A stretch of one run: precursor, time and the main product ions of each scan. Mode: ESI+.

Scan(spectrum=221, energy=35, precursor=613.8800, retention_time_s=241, mz=[325.1460], i=[100])

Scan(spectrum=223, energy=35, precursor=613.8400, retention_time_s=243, mz=[584.8247, 416.8906], i=[100, 55])

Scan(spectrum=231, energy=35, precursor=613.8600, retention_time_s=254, mz=[276.5002, 508.8919, 326.4987], i=[100, 55, 28])

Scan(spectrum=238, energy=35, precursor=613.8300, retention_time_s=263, mz=[299.3903, 300.3020], i=[100, 57])

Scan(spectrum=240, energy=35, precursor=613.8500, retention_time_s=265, mz=[237.1112, 307.0823], i=[100, 31])

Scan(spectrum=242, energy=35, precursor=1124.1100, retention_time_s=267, mz=[365.8568, 647.4999], i=[100, 72])

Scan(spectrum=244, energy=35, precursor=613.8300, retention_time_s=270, mz=[488.4226], i=[100])

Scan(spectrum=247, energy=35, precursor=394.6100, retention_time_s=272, mz=[114.5356, 120.7761], i=[100, 67])

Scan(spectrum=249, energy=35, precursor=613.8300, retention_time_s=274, mz=[180.8009], i=[100])

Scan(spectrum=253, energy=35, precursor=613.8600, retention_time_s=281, mz=[408.7966], i=[100])

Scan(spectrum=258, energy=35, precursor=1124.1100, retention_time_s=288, mz=[925.5248, 979.0319, 938.4315, 1096.1746, 350.7836, 1114.1088], i=[100, 67, 67, 31, 18, 16])

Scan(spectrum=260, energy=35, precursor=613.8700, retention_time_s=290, mz=[530.9396, 273.0445], i=[100, 88])

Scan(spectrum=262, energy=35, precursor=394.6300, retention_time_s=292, mz=[376.2641], i=[100])

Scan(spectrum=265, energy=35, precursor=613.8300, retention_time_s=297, mz=[475.8984, 363.0498], i=[100, 95])

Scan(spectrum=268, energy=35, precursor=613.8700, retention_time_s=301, mz=[195.5753], i=[100])

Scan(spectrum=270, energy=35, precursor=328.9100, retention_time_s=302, mz=[287.7363], i=[100])

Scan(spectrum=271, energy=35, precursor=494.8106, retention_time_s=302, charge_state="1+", mz=[453.8432, 471.2878], i=[100, 11])

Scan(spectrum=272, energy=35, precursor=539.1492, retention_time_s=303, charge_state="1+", mz=[498.2260, 392.9077, 497.4828, 524.7180, 490.4252, 468.1652, 383.2195, 509.8409, 503.4294, 484.8273], i=[100, 81, 34, 19, 17, 14, 11, 10, 9, 9])

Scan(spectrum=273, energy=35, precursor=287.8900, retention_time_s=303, mz=[246.8847, 264.6074], i=[100, 7])

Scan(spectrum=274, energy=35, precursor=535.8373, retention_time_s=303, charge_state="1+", mz=[489.3953, 487.2897, 494.2999, 429.9944, 512.3151, 427.4303, 490.2670, 513.3928, 516.7245, 517.3448], i=[100, 77, 75, 74, 71, 63, 58, 57, 54, 51])

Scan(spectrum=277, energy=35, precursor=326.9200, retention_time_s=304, mz=[269.2372, 285.7889, 250.7643, 270.2320, 268.1441, 233.1610, 308.9831, 215.0753, 183.1290, 271.1458], i=[100, 82, 82, 57, 39, 33, 33, 25, 22, 14])

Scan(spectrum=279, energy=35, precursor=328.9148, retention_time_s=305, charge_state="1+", mz=[288.8183, 315.3708, 312.1512, 318.9137, 303.0023, 287.8029, 174.9285, 257.7181, 311.3518], i=[100, 90, 88, 59, 34, 27, 24, 23, 20])

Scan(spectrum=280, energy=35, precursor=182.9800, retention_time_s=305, mz=[141.8461], i=[100])

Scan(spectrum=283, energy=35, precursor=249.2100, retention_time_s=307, mz=[172.9230, 230.9542, 221.0755, 202.9793, 193.0184, 174.7831], i=[100, 20, 14, 8, 8, 5])

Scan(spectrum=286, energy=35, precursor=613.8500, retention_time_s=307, mz=[438.3638, 572.5734, 172.7650, 348.0339], i=[100, 95, 90, 53])

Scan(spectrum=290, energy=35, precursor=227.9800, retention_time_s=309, mz=[186.8429, 211.0312, 182.0274, 200.2129], i=[100, 8, 8, 5])

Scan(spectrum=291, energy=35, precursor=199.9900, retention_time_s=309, mz=[158.9243, 182.1801, 154.0023], i=[100, 6, 4])

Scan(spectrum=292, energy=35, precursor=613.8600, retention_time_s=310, mz=[523.6522, 267.4334, 257.4581, 374.8276], i=[100, 26, 23, 20])

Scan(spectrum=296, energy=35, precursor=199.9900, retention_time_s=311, mz=[158.9072, 182.1846, 154.0477], i=[100, 6, 4])

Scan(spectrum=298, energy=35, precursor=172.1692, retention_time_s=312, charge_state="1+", mz=[130.8809, 130.1178, 153.9553, 154.9277, 125.8553, 112.1460], i=[100, 11, 9, 7, 5, 4])

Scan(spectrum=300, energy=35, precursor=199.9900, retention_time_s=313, mz=[158.8990, 182.0679, 154.0041, 171.9440], i=[100, 7, 5, 4])

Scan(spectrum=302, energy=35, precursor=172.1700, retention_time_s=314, mz=[130.8328, 154.0347, 125.9310, 126.8305, 144.0060, 150.8294, 59.8867], i=[100, 15, 10, 6, 6, 5, 4])

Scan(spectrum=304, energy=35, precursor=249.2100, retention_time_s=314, mz=[172.9732, 231.0275, 203.0414, 220.9025, 116.9428, 174.9135, 158.9137, 205.0199, 101.0370, 193.0953], i=[100, 18, 16, 13, 12, 11, 10, 8, 6, 5])

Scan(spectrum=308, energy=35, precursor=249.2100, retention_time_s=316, mz=[172.8802, 231.0240, 116.8362, 158.9255, 203.0577, 174.9365, 220.8574, 208.1998, 176.9525], i=[100, 15, 14, 13, 13, 9, 6, 6, 4])

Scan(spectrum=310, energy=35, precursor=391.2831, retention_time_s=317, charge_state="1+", mz=[148.9789, 280.1638, 351.1511, 261.0372, 366.9535, 251.1428, 167.9357, 150.0554, 348.9819, 383.9917], i=[100, 77, 56, 45, 26, 26, 21, 21, 20, 16])

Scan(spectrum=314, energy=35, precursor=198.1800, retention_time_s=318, mz=[156.9288, 96.9729, 170.1698, 181.1885, 95.0732, 106.9604, 128.0483, 180.1243, 82.9462, 68.8977], i=[100, 33, 33, 31, 26, 25, 23, 21, 19, 17])

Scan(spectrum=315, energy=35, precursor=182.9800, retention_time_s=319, mz=[159.8260, 155.1801, 137.9072, 104.9983, 158.8608, 139.1241], i=[100, 68, 30, 16, 15, 11])

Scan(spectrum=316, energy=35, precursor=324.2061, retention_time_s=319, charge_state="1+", mz=[269.1385, 268.0923], i=[100, 25])

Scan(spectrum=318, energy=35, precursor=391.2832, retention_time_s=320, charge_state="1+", mz=[148.9173, 280.0977, 150.0015, 166.9210, 261.8696, 361.2175, 279.2077, 350.9038, 349.8877, 369.0471], i=[100, 79, 52, 43, 36, 36, 35, 23, 20, 18])

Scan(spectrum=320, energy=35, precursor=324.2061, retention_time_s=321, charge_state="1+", mz=[269.2766, 268.1840], i=[100, 27])

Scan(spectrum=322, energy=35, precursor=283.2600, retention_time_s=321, mz=[241.9100, 265.2057, 247.2241], i=[100, 19, 11])

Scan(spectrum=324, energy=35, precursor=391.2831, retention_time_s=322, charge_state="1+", mz=[148.9631, 280.0874, 150.0214, 278.9266, 166.9074, 261.8276, 364.7786, 301.8068, 320.7596, 379.8062], i=[100, 64, 50, 45, 45, 30, 24, 21, 19, 19])

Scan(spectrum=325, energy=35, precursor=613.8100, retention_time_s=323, mz=[601.0642, 594.3150, 603.4603, 554.8807, 569.0375, 578.5848, 604.8852, 572.6446, 595.7766, 354.4393], i=[100, 92, 69, 68, 36, 35, 30, 14, 12, 12])

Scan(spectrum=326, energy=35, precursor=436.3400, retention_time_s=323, mz=[391.1766, 421.8091, 260.7758, 278.8578], i=[100, 5, 5, 5])

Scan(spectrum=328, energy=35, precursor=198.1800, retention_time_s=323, mz=[157.0038, 170.1494, 82.9583, 96.9437, 121.0477, 181.0091, 180.1776, 92.9674, 106.8829, 111.0177], i=[100, 36, 27, 22, 20, 20, 18, 17, 14, 11])

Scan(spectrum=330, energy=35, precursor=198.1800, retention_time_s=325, mz=[156.8075, 120.9475, 170.1777, 181.1882, 180.0590, 134.8580, 106.9660, 142.0362, 122.9623, 104.9931], i=[100, 33, 31, 29, 28, 27, 24, 22, 20, 20])

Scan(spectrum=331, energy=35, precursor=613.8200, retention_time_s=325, mz=[597.2795, 521.8126, 595.7660, 570.7925, 483.1806, 582.2733, 524.1774], i=[100, 83, 82, 40, 36, 30, 25])

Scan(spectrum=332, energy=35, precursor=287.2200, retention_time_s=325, mz=[245.9729, 198.9307, 235.1806, 261.9572, 207.2654, 270.0235, 226.1104, 268.7132, 224.9507, 263.9199], i=[100, 38, 11, 9, 8, 8, 6, 5, 5, 4])

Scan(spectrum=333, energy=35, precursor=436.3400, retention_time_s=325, mz=[391.0818, 406.4898, 126.8308, 417.9369, 393.0071], i=[100, 10, 8, 7, 4])

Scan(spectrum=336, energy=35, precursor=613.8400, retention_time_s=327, mz=[595.0943, 403.2138, 586.4352, 582.4151, 572.8074, 568.7900, 577.8516, 268.8195, 417.1587, 555.4891], i=[100, 88, 74, 41, 41, 39, 38, 36, 34, 31])

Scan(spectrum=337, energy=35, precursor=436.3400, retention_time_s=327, mz=[391.1110, 406.8484, 259.9828, 395.9905, 389.7814], i=[100, 12, 5, 4, 4])

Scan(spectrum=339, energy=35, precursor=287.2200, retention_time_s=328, mz=[245.9432, 199.0603, 270.3299, 268.9876, 224.8189, 186.8675, 188.9436, 161.1805, 274.8544, 217.2211], i=[100, 31, 25, 20, 15, 12, 11, 11, 7, 5])

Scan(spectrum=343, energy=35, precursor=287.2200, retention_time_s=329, mz=[245.9337, 257.8340, 198.9128, 160.9649, 243.2909, 251.2006, 224.9897, 117.0796, 227.8414, 89.9001], i=[100, 26, 16, 13, 11, 11, 9, 7, 7, 6])

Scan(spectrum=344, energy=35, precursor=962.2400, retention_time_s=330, mz=[475.3174, 836.2226, 942.1674, 434.2669], i=[100, 32, 26, 20])

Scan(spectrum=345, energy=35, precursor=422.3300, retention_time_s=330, mz=[391.1245, 278.7636, 290.0980, 405.2917], i=[100, 46, 34, 32])

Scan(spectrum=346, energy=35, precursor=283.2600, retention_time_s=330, mz=[241.8643, 265.2503, 239.1187, 239.8445], i=[100, 44, 5, 4])

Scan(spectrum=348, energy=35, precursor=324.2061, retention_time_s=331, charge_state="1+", mz=[268.1090], i=[100])

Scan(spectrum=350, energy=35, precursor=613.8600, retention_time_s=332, mz=[542.3820, 553.9628, 286.8522, 260.8671, 526.1956, 529.9857, 455.2115, 313.2816, 401.4164, 567.8543], i=[100, 54, 52, 39, 37, 32, 31, 29, 20, 17])

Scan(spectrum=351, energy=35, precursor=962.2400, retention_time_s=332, mz=[948.0816, 830.8893, 395.1888], i=[100, 62, 35])

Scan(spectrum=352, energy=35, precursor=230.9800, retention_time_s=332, mz=[140.8734, 190.0285, 212.9492], i=[100, 33, 11])

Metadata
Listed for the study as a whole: food metagenome, blank sample
Acquired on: LTQ-FT (Thermo Fisher Scientific)
This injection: organism: food metagenome; food: Bread
Project: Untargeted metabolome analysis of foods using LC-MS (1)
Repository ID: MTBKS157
